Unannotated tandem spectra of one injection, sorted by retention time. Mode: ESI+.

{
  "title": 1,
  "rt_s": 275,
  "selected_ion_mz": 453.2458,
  "mz_array": [453.246, 451.268, 450.290, 437.198, 290.133, 163.113, 333.160, 266.163, 138.103, 331.118, 232.008, 329.121, 149.092, 189.089, 308.126, 142.080, 211.129, 414.201, 356.225, 408.943, 193.986, 243.180, 341.023, 185.053, 195.105, 249.068, 351.214, 426.050, 183.028, 186.087, 243.046, 245.099, 153.090, 435.304, 438.189, 197.118],
  "intensity_array": [999, 380, 106, 96, 94, 91, 87, 82, 79, 75, 72, 72, 70, 70, 70, 67, 67, 67, 65, 65, 63, 63, 60, 58, 58, 58, 58, 58, 55, 55, 55, 55, 53, 53, 53, 51]
}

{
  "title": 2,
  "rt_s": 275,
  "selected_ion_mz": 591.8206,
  "mz_array": [591.820, 589.292, 588.311, 215.126, 589.328, 204.071, 377.228, 89.060, 589.376, 533.300, 588.805, 379.214, 516.158, 121.066, 339.174, 359.241, 145.094, 573.314, 333.669, 110.036, 319.183, 125.098, 191.108, 217.099, 272.239, 401.205, 521.298, 574.338, 336.186, 432.219, 555.369, 173.087, 251.089, 275.101, 380.179, 415.251],
  "intensity_array": [999, 367, 259, 219, 216, 198, 180, 172, 172, 165, 155, 147, 133, 129, 129, 126, 122, 122, 119, 115, 115, 111, 111, 111, 111, 111, 111, 111, 108, 108, 108, 104, 104, 104, 104, 104]
}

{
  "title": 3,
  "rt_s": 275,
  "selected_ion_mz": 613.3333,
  "mz_array": [613.328, 611.333, 610.347, 610.818, 207.059, 611.243, 317.203, 215.124, 362.165, 187.039, 165.091, 333.100, 386.190, 281.037, 528.073, 242.073, 274.268, 313.213, 233.103, 400.224, 125.098, 133.089, 228.073, 251.165, 426.160, 462.174, 581.420, 611.156, 127.076, 176.109, 264.158, 337.133, 475.128, 247.149, 274.007, 338.255],
  "intensity_array": [999, 456, 247, 168, 155, 133, 118, 113, 106, 104, 99, 94, 94, 91, 91, 89, 89, 89, 81, 81, 79, 79, 79, 79, 79, 79, 79, 79, 76, 76, 76, 76, 76, 74, 74, 74]
}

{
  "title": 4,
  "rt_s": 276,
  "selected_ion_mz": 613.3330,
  "mz_array": [613.329, 611.307, 215.128, 610.304, 610.334, 610.833, 403.217, 488.228, 546.026, 393.233, 161.136, 415.226, 247.118, 333.076, 367.176, 611.468, 135.125, 295.219, 351.244, 611.010, 611.222, 477.162, 482.231, 611.381, 569.210, 99.046, 197.114, 218.863, 280.198, 311.033, 364.123, 471.227, 478.254, 459.788, 487.781, 117.096],
  "intensity_array": [999, 468, 250, 212, 205, 180, 160, 153, 153, 149, 146, 146, 142, 125, 125, 121, 114, 114, 114, 114, 114, 111, 111, 111, 108, 104, 104, 104, 104, 104, 104, 104, 104, 101, 101, 97]
}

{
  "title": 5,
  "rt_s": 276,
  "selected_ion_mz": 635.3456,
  "mz_array": [633.359, 632.353, 633.324, 215.127, 633.415, 366.689, 633.260, 151.039, 617.334, 157.085, 187.110, 417.226, 227.075, 631.875, 319.181, 513.181, 549.262, 155.072, 289.178, 251.126, 349.202, 163.079, 235.179, 511.971, 295.183, 434.254, 438.214, 447.264, 541.687, 615.273, 171.136, 598.927, 271.034, 278.184, 443.167, 534.213],
  "intensity_array": [999, 595, 533, 497, 435, 417, 300, 288, 264, 257, 251, 227, 221, 221, 215, 215, 215, 209, 209, 202, 202, 196, 196, 196, 190, 190, 190, 190, 190, 190, 184, 184, 178, 178, 178, 178]
}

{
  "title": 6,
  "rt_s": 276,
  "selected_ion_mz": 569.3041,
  "mz_array": [569.296, 567.288, 566.369, 194.088, 184.072, 215.127, 152.044, 209.118, 219.106, 325.197, 165.101, 215.055, 295.166, 333.234, 451.244, 566.287, 465.291, 502.232, 388.196, 415.164, 507.269, 297.156, 406.191, 111.085, 250.111, 553.329, 97.105, 275.171, 291.119, 339.037, 440.161, 263.124, 441.229, 549.313, 199.127, 282.154],
  "intensity_array": [999, 328, 195, 125, 117, 109, 106, 103, 103, 103, 100, 100, 97, 92, 92, 92, 89, 89, 86, 86, 86, 83, 83, 81, 81, 81, 78, 78, 78, 78, 78, 75, 75, 75, 72, 72]
}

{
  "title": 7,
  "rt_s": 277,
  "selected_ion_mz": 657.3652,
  "mz_array": [657.356, 215.126, 655.326, 191.142, 263.076, 655.273, 126.097, 538.713, 654.399, 231.093, 205.101, 654.263, 655.242, 137.096, 335.217, 602.389, 374.077, 431.258, 141.055, 201.114, 293.187, 580.277, 161.057, 351.211, 438.248, 198.153, 623.419, 191.106, 289.177, 311.026, 341.088, 413.221, 567.306, 654.887, 180.111, 303.119],
  "intensity_array": [999, 226, 209, 159, 127, 125, 122, 108, 108, 105, 93, 93, 93, 91, 91, 91, 88, 88, 85, 85, 85, 85, 82, 82, 82, 79, 79, 76, 76, 76, 76, 76, 76, 76, 74, 74]
}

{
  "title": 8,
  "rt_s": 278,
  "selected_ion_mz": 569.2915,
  "mz_array": [569.296, 566.375, 567.296, 566.303, 151.074, 567.369, 193.091, 469.341, 107.084, 566.422, 125.095, 139.077, 381.184, 214.115, 267.120, 565.770, 468.169, 411.791, 471.107, 157.083, 178.113, 247.049, 386.464, 393.209, 409.189, 162.064, 144.093, 175.070, 306.215, 321.137, 409.237, 428.904, 521.191, 283.085, 486.292, 567.244],
  "intensity_array": [999, 332, 163, 155, 140, 137, 134, 134, 129, 121, 119, 105, 100, 97, 97, 92, 90, 87, 87, 84, 84, 84, 84, 84, 84, 82, 79, 79, 79, 79, 79, 79, 79, 76, 76, 76]
}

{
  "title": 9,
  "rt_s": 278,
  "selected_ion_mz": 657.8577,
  "mz_array": [657.861, 215.128, 121.077, 284.176, 655.349, 621.371, 216.136, 655.304, 417.191, 457.223, 552.008, 516.325, 288.156, 184.121, 468.158, 643.294, 656.268, 259.150, 411.092, 129.049, 131.079, 155.142, 227.125, 305.178, 106.089, 133.087, 177.098, 214.104, 655.879, 263.072, 291.159, 648.834, 654.998, 655.268, 435.258, 481.135],
  "intensity_array": [999, 620, 307, 256, 251, 236, 231, 225, 200, 200, 200, 195, 190, 184, 184, 179, 179, 169, 169, 164, 164, 164, 164, 164, 159, 159, 159, 159, 159, 154, 154, 154, 154, 154, 149, 149]
}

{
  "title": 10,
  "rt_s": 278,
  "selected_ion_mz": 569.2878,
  "mz_array": [569.293, 567.317, 566.384, 249.150, 149.093, 153.089, 142.070, 359.190, 381.192, 551.327, 454.237, 150.139, 351.155, 540.317, 395.203, 535.348, 237.158, 541.708, 303.110, 378.277, 558.806, 200.133, 331.197, 366.082, 547.270, 269.149, 275.084, 498.303, 123.084, 166.080, 170.089, 207.142, 211.112, 424.513, 555.303, 169.105],
  "intensity_array": [999, 352, 149, 80, 79, 75, 74, 74, 68, 68, 67, 63, 62, 60, 58, 57, 55, 55, 52, 52, 52, 50, 50, 50, 50, 48, 48, 48, 47, 47, 47, 47, 47, 47, 47, 45]
}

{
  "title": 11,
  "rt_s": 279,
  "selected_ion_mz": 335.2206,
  "mz_array": [335.219, 333.170, 333.195, 317.179, 155.061, 198.090, 324.148, 289.106, 311.048, 305.166, 203.110, 259.214, 121.066, 152.101, 206.081, 213.119, 215.116, 299.176, 310.256, 143.086, 161.137, 211.089, 278.034, 318.063, 280.990, 300.210, 123.042, 271.215, 275.041, 283.099, 93.064, 157.036, 211.150, 275.166, 294.119, 313.083],
  "intensity_array": [999, 122, 109, 70, 49, 48, 43, 42, 39, 37, 35, 35, 33, 33, 33, 33, 32, 31, 31, 30, 29, 28, 28, 28, 27, 27, 26, 26, 26, 26, 25, 25, 25, 25, 25, 25]
}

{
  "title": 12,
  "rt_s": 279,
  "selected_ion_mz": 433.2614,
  "mz_array": [433.259, 125.097, 159.119, 245.141, 431.239, 295.064, 77.040, 133.082, 150.100, 411.103, 197.082, 289.151, 323.043, 123.043, 281.108, 353.655, 255.109, 282.114, 136.988, 175.149, 205.088, 375.222, 135.121, 175.071, 285.108, 181.084, 405.177, 283.121, 291.163, 345.191, 417.212, 217.115, 219.135, 272.191, 285.155, 294.101],
  "intensity_array": [999, 131, 128, 112, 112, 100, 94, 94, 94, 91, 88, 88, 88, 85, 85, 85, 82, 82, 79, 79, 79, 79, 76, 76, 76, 73, 73, 70, 70, 70, 70, 67, 67, 67, 67, 67]
}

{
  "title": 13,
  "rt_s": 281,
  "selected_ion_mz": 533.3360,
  "mz_array": [518.328, 531.289, 515.320, 184.077, 191.109, 351.211, 517.307, 373.222, 147.115, 531.177, 97.102, 251.157, 393.222, 303.110, 497.302, 516.315, 360.243, 178.093, 196.054, 273.101, 175.150, 261.150, 349.201, 361.238, 415.204, 433.246, 468.994, 81.070, 317.230, 530.133, 113.025, 346.206, 359.231, 107.088, 203.058, 385.243],
  "intensity_array": [999, 838, 528, 353, 335, 278, 264, 250, 240, 198, 193, 188, 184, 174, 174, 170, 165, 160, 160, 160, 156, 156, 156, 156, 156, 156, 156, 151, 151, 151, 146, 146, 146, 141, 141, 141]
}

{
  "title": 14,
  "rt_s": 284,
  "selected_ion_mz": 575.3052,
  "mz_array": [227.129, 575.311, 557.294, 387.204, 573.301, 402.222, 189.113, 401.226, 539.286, 573.341, 383.207, 558.297, 572.294, 415.236, 369.188, 157.085, 171.102, 375.229, 417.220, 395.710, 389.211, 221.063, 269.167, 572.346, 541.298, 195.123, 341.232, 461.255, 307.685, 540.297, 521.254, 551.905, 384.208, 213.186, 139.084, 564.165],
  "intensity_array": [999, 766, 713, 679, 549, 526, 454, 416, 355, 328, 282, 244, 236, 229, 225, 187, 187, 187, 183, 172, 164, 160, 160, 160, 153, 149, 149, 149, 145, 145, 141, 141, 137, 133, 130, 130]
}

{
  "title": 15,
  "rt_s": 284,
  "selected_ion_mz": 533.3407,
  "mz_array": [184.074, 531.297, 518.324, 104.107, 531.375, 531.257, 515.348, 337.169, 199.129, 517.319, 357.208, 175.147, 519.316, 191.081, 231.058, 286.135, 396.971, 239.975, 263.133, 400.258, 496.275, 145.087, 371.241, 171.120, 335.180, 474.181, 530.351, 359.191, 498.740, 141.054, 243.089, 316.190, 319.146, 495.322, 157.088, 275.038],
  "intensity_array": [999, 888, 817, 618, 594, 539, 357, 293, 285, 285, 262, 254, 254, 246, 246, 246, 246, 238, 238, 238, 230, 222, 222, 214, 214, 214, 214, 206, 206, 198, 198, 198, 198, 198, 190, 190]
}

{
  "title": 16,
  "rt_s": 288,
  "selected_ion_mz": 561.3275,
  "mz_array": [543.321, 373.223, 561.334, 559.321, 401.218, 227.128, 544.323, 525.301, 387.238, 355.214, 213.112, 125.097, 526.309, 189.114, 369.227, 370.227, 245.142, 231.122, 415.235, 171.098, 545.331, 175.096, 374.227, 558.806, 558.303, 157.090, 228.134, 388.243, 416.235, 402.230, 171.144, 247.091, 362.164, 183.109, 337.199, 541.316],
  "intensity_array": [999, 807, 802, 653, 613, 496, 476, 451, 426, 409, 384, 379, 309, 279, 279, 249, 247, 234, 227, 222, 219, 214, 174, 169, 159, 155, 155, 155, 155, 150, 147, 137, 137, 130, 127, 125]
}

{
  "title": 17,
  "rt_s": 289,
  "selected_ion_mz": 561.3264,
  "mz_array": [543.319, 525.310, 227.126, 387.237, 245.138, 373.227, 401.221, 559.317, 355.211, 415.238, 231.123, 125.096, 544.323, 139.075, 416.236, 189.119, 213.114, 402.223, 388.243, 356.216, 447.261, 370.228, 111.082, 558.315, 526.308, 369.227, 383.212, 129.093, 369.199, 153.106, 360.240, 185.119, 415.276, 171.140, 558.383, 374.232],
  "intensity_array": [999, 474, 471, 365, 360, 354, 353, 334, 320, 257, 233, 231, 193, 149, 141, 137, 134, 134, 130, 127, 127, 116, 115, 113, 106, 104, 104, 102, 82, 80, 80, 76, 73, 71, 71, 70]
}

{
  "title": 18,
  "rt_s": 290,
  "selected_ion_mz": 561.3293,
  "mz_array": [561.331, 543.319, 373.224, 559.324, 213.113, 401.225, 355.213, 415.231, 525.302, 227.126, 369.235, 245.137, 231.122, 189.111, 387.235, 544.277, 525.345, 544.323, 387.200, 402.227, 171.136, 447.269, 523.296, 139.114, 177.111, 125.096, 163.111, 542.307, 141.093, 329.159, 157.100, 366.190, 357.229, 120.074, 123.084, 171.105],
  "intensity_array": [999, 678, 593, 516, 317, 291, 290, 280, 274, 268, 228, 220, 216, 212, 159, 151, 137, 131, 125, 119, 113, 113, 113, 111, 109, 105, 105, 105, 103, 95, 93, 91, 87, 83, 79, 79]
}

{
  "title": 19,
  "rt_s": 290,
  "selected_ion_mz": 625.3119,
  "mz_array": [622.028, 623.032, 540.006],
  "intensity_array": [999, 249, 100]
}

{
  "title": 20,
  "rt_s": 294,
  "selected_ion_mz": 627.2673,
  "mz_array": [627.273, 624.037, 245.068, 478.008, 439.174, 249.070, 625.328, 625.046, 231.059, 625.371, 453.191, 546.224, 227.129, 623.033, 184.070, 361.192, 424.677, 457.181, 213.110, 472.178, 124.089, 623.310, 625.266, 555.118, 607.356, 539.219, 576.590, 612.352, 353.200, 482.797, 363.197, 513.232, 89.069, 245.930, 397.274, 113.060],
  "intensity_array": [999, 844, 441, 211, 174, 157, 150, 138, 129, 129, 127, 108, 101, 98, 94, 91, 91, 91, 89, 87, 84, 84, 84, 82, 82, 80, 77, 77, 75, 75, 73, 73, 70, 70, 70, 68]
}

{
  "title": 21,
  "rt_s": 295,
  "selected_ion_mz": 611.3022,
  "mz_array": [611.307, 423.203, 608.324, 609.346, 437.212, 559.322, 415.224, 469.239, 107.075, 315.164, 211.094, 598.386, 301.096, 111.040, 609.388, 267.162, 145.102, 287.127, 225.148, 283.014, 133.103, 165.091, 189.051, 199.089, 219.145, 558.282, 372.652, 241.117, 310.193, 175.123, 247.144, 355.142, 367.172, 495.209, 121.103, 240.066],
  "intensity_array": [999, 144, 78, 64, 56, 47, 46, 44, 41, 36, 35, 34, 30, 29, 29, 29, 28, 28, 25, 25, 25, 25, 25, 25, 25, 25, 24, 23, 23, 22, 22, 22, 22, 22, 21, 21]
}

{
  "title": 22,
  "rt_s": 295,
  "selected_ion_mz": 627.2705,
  "mz_array": [624.034, 627.269, 625.039, 457.180, 624.322, 625.359, 227.128, 227.063, 263.080, 187.113, 625.292, 453.186, 542.057, 623.041, 269.024, 245.066, 395.964, 440.177, 509.284, 439.165, 487.188, 135.082, 331.952, 231.054, 505.693, 213.105, 143.091, 265.946, 469.283, 347.182, 209.051, 237.131, 451.326, 101.059, 236.095, 345.745],
  "intensity_array": [999, 940, 448, 298, 288, 284, 270, 205, 201, 170, 166, 163, 160, 156, 142, 139, 139, 139, 139, 135, 135, 132, 132, 121, 121, 114, 111, 111, 111, 108, 104, 104, 104, 101, 101, 101]
}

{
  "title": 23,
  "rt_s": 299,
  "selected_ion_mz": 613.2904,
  "mz_array": [613.290, 425.184, 611.308, 610.306, 453.179, 541.558, 301.076, 239.091, 425.141, 99.083, 245.071, 572.302, 595.314, 471.217, 155.115, 444.160, 601.340, 445.226, 263.078, 187.119, 557.983, 324.106, 387.238, 469.131, 518.133, 265.185, 131.079, 287.185, 293.112, 324.216, 411.257, 597.850, 167.108, 374.137, 407.708, 437.931],
  "intensity_array": [999, 612, 459, 215, 166, 160, 156, 143, 140, 137, 133, 133, 130, 127, 124, 124, 124, 117, 114, 111, 111, 107, 107, 107, 107, 104, 101, 101, 101, 101, 101, 101, 98, 98, 98, 98]
}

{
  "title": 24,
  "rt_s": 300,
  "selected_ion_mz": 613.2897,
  "mz_array": [613.286, 425.180, 611.316, 263.083, 245.068, 610.354, 321.120, 189.114, 298.105, 426.187, 453.189, 437.194, 611.266, 566.323, 443.174, 185.044, 185.114, 199.091, 245.232, 415.153, 577.212, 80.948, 109.068, 454.185, 250.088, 299.139, 113.059, 125.092, 347.268, 123.116, 306.109, 349.092, 371.224, 387.246, 490.757, 223.039],
  "intensity_array": [999, 309, 210, 135, 132, 118, 115, 112, 104, 104, 104, 98, 98, 95, 93, 90, 90, 90, 90, 90, 90, 87, 87, 87, 84, 84, 81, 81, 81, 79, 79, 79, 79, 79, 79, 76]
}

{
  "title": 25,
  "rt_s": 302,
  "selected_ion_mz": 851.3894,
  "mz_array": [437.189, 438.193, 438.153, 251.069, 294.133, 523.277, 119.094, 605.348, 615.384, 811.794, 261.152, 435.229, 525.324, 417.229, 602.026, 369.133, 453.683, 488.262, 494.281, 133.087, 215.105, 449.252, 649.259, 676.394, 437.253, 638.350, 199.068, 547.157, 550.269, 579.341, 679.392, 848.499, 329.020, 439.265, 587.403, 830.322],
  "intensity_array": [999, 217, 133, 130, 118, 109, 103, 103, 103, 103, 100, 100, 100, 97, 97, 94, 94, 94, 94, 91, 91, 91, 91, 91, 87, 87, 85, 85, 85, 85, 85, 85, 81, 81, 81, 81]
}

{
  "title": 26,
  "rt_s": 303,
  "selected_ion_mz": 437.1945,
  "mz_array": [437.194, 435.275, 435.227, 173.142, 269.167, 304.145, 369.197, 410.070, 419.208, 267.118, 282.164, 300.775, 369.699, 381.651, 393.313, 422.689, 172.124, 195.091, 424.184, 426.998, 153.050, 230.146, 247.132, 277.165, 348.197, 143.105, 312.102, 237.007, 401.214, 139.104, 159.126, 235.131, 266.143, 287.205, 375.251, 430.205],
  "intensity_array": [999, 188, 41, 31, 31, 31, 29, 29, 29, 28, 28, 28, 28, 28, 26, 26, 25, 25, 25, 25, 24, 24, 24, 24, 24, 23, 23, 22, 22, 21, 21, 21, 21, 21, 21, 21]
}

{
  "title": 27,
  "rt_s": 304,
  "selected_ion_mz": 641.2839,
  "mz_array": [641.284, 227.127, 639.344, 453.177, 263.082, 454.180, 227.062, 245.071, 471.189, 246.072, 353.231, 567.960, 301.094, 595.322, 598.397, 149.059, 540.075, 413.225, 415.162, 175.080, 469.238, 477.276, 622.861, 637.355, 637.455, 369.155, 455.253, 626.424, 171.092, 269.024, 189.109, 279.159, 575.509, 139.078, 327.192, 350.141],
  "intensity_array": [999, 349, 329, 297, 210, 195, 192, 190, 139, 119, 112, 102, 100, 97, 97, 95, 90, 88, 85, 83, 83, 83, 83, 83, 83, 80, 80, 80, 78, 78, 76, 76, 76, 73, 73, 73]
}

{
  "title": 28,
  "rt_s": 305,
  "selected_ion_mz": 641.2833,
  "mz_array": [641.282, 227.128, 245.068, 263.081, 227.059, 453.183, 471.191, 638.367, 639.373, 209.051, 415.165, 301.102, 454.208, 331.185, 153.087, 638.305, 241.153, 224.056, 573.215, 244.122, 621.399, 303.113, 157.085, 210.048, 246.126, 610.302, 195.090, 207.071, 494.224, 581.778, 609.344, 625.345, 169.097, 395.242, 281.057, 282.075],
  "intensity_array": [999, 309, 281, 268, 224, 199, 162, 130, 100, 99, 93, 85, 71, 69, 67, 64, 61, 60, 56, 53, 53, 52, 49, 47, 47, 45, 44, 44, 44, 44, 44, 44, 42, 42, 41, 41]
}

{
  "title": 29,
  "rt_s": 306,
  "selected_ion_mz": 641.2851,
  "mz_array": [641.287, 453.180, 471.188, 245.073, 227.128, 638.396, 263.078, 639.364, 639.295, 421.221, 470.261, 163.097, 179.105, 367.231, 319.107, 634.793, 455.182, 456.209, 293.177, 336.221, 354.188, 414.499, 123.073, 211.073, 465.270, 609.408, 623.339, 133.081, 213.083, 257.133, 413.204, 562.786, 631.385, 133.094, 351.170, 416.233],
  "intensity_array": [999, 404, 229, 194, 187, 146, 128, 126, 103, 91, 78, 74, 68, 68, 66, 66, 64, 64, 62, 62, 62, 62, 58, 58, 58, 58, 58, 56, 54, 54, 54, 54, 54, 51, 51, 51]
}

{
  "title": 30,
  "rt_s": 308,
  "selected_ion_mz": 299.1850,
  "mz_array": [299.185, 297.251, 123.081, 131.068, 139.116, 235.198, 281.153, 137.131, 231.050, 233.138, 273.029, 110.032, 158.127, 177.111, 203.129, 253.179, 194.033, 255.133, 281.131, 281.225, 159.117, 99.081, 265.090, 112.990, 120.088, 195.009, 233.092, 101.061, 190.100, 220.208, 235.226, 150.015, 263.205, 293.135, 113.058, 163.159],
  "intensity_array": [999, 148, 135, 112, 105, 102, 99, 85, 85, 85, 85, 82, 79, 79, 79, 79, 76, 76, 76, 76, 72, 69, 69, 66, 66, 66, 66, 62, 62, 62, 62, 59, 56, 56, 53, 53]
}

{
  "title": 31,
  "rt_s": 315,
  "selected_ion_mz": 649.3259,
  "mz_array": [649.321, 647.346, 359.180, 646.333, 296.152, 308.125, 646.406, 424.215, 258.094, 609.037, 291.193, 258.163, 419.257, 438.198, 520.255, 647.285, 111.082, 137.096, 247.076, 493.205, 180.080, 303.061, 427.250, 529.213, 575.214, 628.368, 409.704, 480.697, 487.309, 543.199, 556.259, 385.254, 211.100, 245.069, 384.165, 325.115],
  "intensity_array": [999, 351, 122, 119, 108, 105, 105, 99, 96, 96, 88, 85, 85, 85, 85, 85, 82, 82, 82, 82, 79, 79, 79, 79, 79, 79, 76, 76, 76, 76, 76, 74, 71, 71, 71, 68]
}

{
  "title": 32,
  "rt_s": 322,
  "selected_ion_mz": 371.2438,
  "mz_array": [371.245, 328.997, 125.094, 348.997, 81.065, 358.720, 189.109, 127.115, 369.162, 263.138, 355.711, 350.186, 110.118, 255.133, 344.308, 350.016, 369.293, 79.049, 359.674, 227.139, 259.196, 318.014, 348.719, 82.071, 120.970, 151.096, 241.045, 113.029, 143.113, 328.212, 93.075, 200.065, 312.132],
  "intensity_array": [999, 165, 97, 92, 75, 73, 70, 68, 67, 62, 62, 53, 52, 52, 52, 52, 52, 50, 47, 45, 43, 43, 43, 40, 40, 40, 40, 38, 38, 38, 37, 37, 37]
}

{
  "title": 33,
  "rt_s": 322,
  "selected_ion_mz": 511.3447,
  "mz_array": [511.339, 509.306, 193.168, 509.344, 353.164, 318.198, 502.977, 315.663, 249.203, 359.193, 410.935, 159.119, 335.272, 273.152, 346.703, 133.102, 286.185, 93.072, 283.232, 303.175, 123.076, 196.132, 348.143, 478.340, 495.355, 504.199, 293.139, 179.072, 422.137, 425.313, 508.294, 155.112, 182.095, 229.077, 311.264, 121.029],
  "intensity_array": [999, 108, 104, 104, 79, 77, 70, 66, 61, 61, 61, 59, 59, 57, 56, 54, 54, 52, 50, 50, 48, 48, 48, 48, 48, 48, 47, 45, 45, 45, 45, 43, 43, 43, 43, 41]
}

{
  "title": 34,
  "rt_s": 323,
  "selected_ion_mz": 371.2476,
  "mz_array": [371.243, 189.115, 127.112, 292.342, 369.298, 125.097, 347.140, 272.141, 369.682, 196.076, 202.105, 99.042, 203.186, 224.140, 279.126, 295.190, 340.006, 369.233, 167.120, 127.151, 227.133, 199.133, 306.160, 327.218, 350.008, 171.088, 358.006, 96.997, 123.115, 232.104, 351.016, 369.273],
  "intensity_array": [999, 245, 204, 123, 123, 105, 105, 95, 89, 87, 84, 82, 82, 82, 82, 82, 82, 82, 77, 74, 69, 66, 66, 66, 66, 61, 61, 59, 59, 59, 59, 59]
}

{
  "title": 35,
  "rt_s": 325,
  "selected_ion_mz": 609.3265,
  "mz_array": [609.328, 99.045, 607.289, 607.340, 189.116, 294.150, 465.265, 422.216, 486.270, 550.390, 102.069, 258.117, 176.071, 227.128, 396.091, 418.006, 565.336, 421.226, 463.234, 84.091, 599.245, 202.152, 197.093, 303.174, 393.185, 607.407, 582.012, 183.115, 290.018, 359.246, 381.247, 576.014, 579.324, 607.084, 107.086, 131.976],
  "intensity_array": [999, 260, 246, 186, 150, 123, 117, 113, 113, 113, 110, 110, 103, 103, 103, 103, 103, 100, 100, 97, 97, 90, 87, 87, 87, 87, 83, 80, 80, 80, 80, 80, 80, 80, 77, 77]
}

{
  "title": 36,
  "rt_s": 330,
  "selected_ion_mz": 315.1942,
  "mz_array": [315.192, 187.112, 199.111, 172.092, 143.086, 213.122, 151.076, 159.976, 161.133, 313.229, 223.107, 261.219, 279.224, 304.213, 260.219, 304.145, 95.089, 83.085, 295.227, 217.189, 259.205, 285.908, 155.147, 188.104, 149.059, 249.235, 280.235, 303.155, 131.078, 197.115, 225.040, 313.160, 163.146, 249.066, 249.909, 270.108],
  "intensity_array": [999, 157, 141, 97, 94, 94, 91, 91, 88, 88, 85, 81, 81, 81, 78, 78, 72, 69, 69, 66, 66, 66, 63, 63, 60, 60, 60, 60, 56, 56, 56, 56, 53, 53, 53, 53]
}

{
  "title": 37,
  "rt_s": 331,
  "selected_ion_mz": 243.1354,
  "mz_array": [243.136, 231.093, 99.074, 201.170, 129.052, 126.053, 226.081, 129.074, 166.908, 95.087, 212.027, 231.119],
  "intensity_array": [999, 93, 72, 61, 58, 53, 53, 50, 48, 45, 42, 42]
}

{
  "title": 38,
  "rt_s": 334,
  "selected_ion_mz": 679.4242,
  "mz_array": [679.418, 677.380, 676.420, 677.351, 169.096, 562.754, 677.424, 119.043, 253.105, 259.140, 621.335, 665.688, 619.346, 675.877, 225.133, 151.070, 486.321, 537.329, 131.069, 661.414, 99.046, 255.136, 279.158, 541.286, 548.251, 195.131, 349.161, 385.174, 491.729, 509.234, 677.243, 127.022, 213.124, 272.995, 283.206, 449.259],
  "intensity_array": [999, 137, 135, 105, 101, 94, 92, 89, 82, 82, 82, 82, 80, 78, 76, 73, 73, 71, 69, 69, 66, 66, 66, 66, 66, 64, 64, 64, 64, 64, 64, 62, 62, 62, 62, 62]
}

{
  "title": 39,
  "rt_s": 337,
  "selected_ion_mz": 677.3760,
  "mz_array": [677.375, 675.393, 674.432, 674.882, 151.082, 359.188, 673.312, 325.277, 619.623, 320.995, 647.353, 431.142, 639.424, 387.238, 537.294, 621.978, 453.999, 166.057, 190.122, 321.154, 410.945, 631.778, 99.044, 606.376, 656.336, 457.349, 491.312, 193.122, 391.218, 465.302, 501.253, 513.794, 547.386, 562.379, 652.006, 659.420],
  "intensity_array": [999, 235, 112, 100, 84, 78, 76, 74, 74, 72, 72, 70, 68, 66, 66, 66, 64, 62, 62, 62, 62, 62, 60, 60, 60, 58, 58, 56, 56, 56, 56, 56, 56, 56, 56, 56]
}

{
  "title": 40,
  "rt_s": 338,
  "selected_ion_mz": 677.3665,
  "mz_array": [677.370, 675.403, 674.403, 657.397, 491.321, 229.132, 497.338, 639.425, 656.423, 161.090, 665.335, 275.069, 437.262, 89.060, 290.120, 366.104, 377.155, 387.253, 615.698, 643.417, 309.211, 371.186, 396.214, 504.002, 675.026, 213.107, 251.201, 457.255, 256.039, 169.120, 189.130, 203.178, 229.172, 487.262, 549.216, 575.317],
  "intensity_array": [999, 346, 224, 156, 135, 116, 110, 110, 110, 104, 98, 95, 95, 92, 92, 92, 92, 92, 92, 92, 89, 89, 89, 89, 89, 86, 86, 86, 83, 80, 80, 80, 80, 80, 80, 77]
}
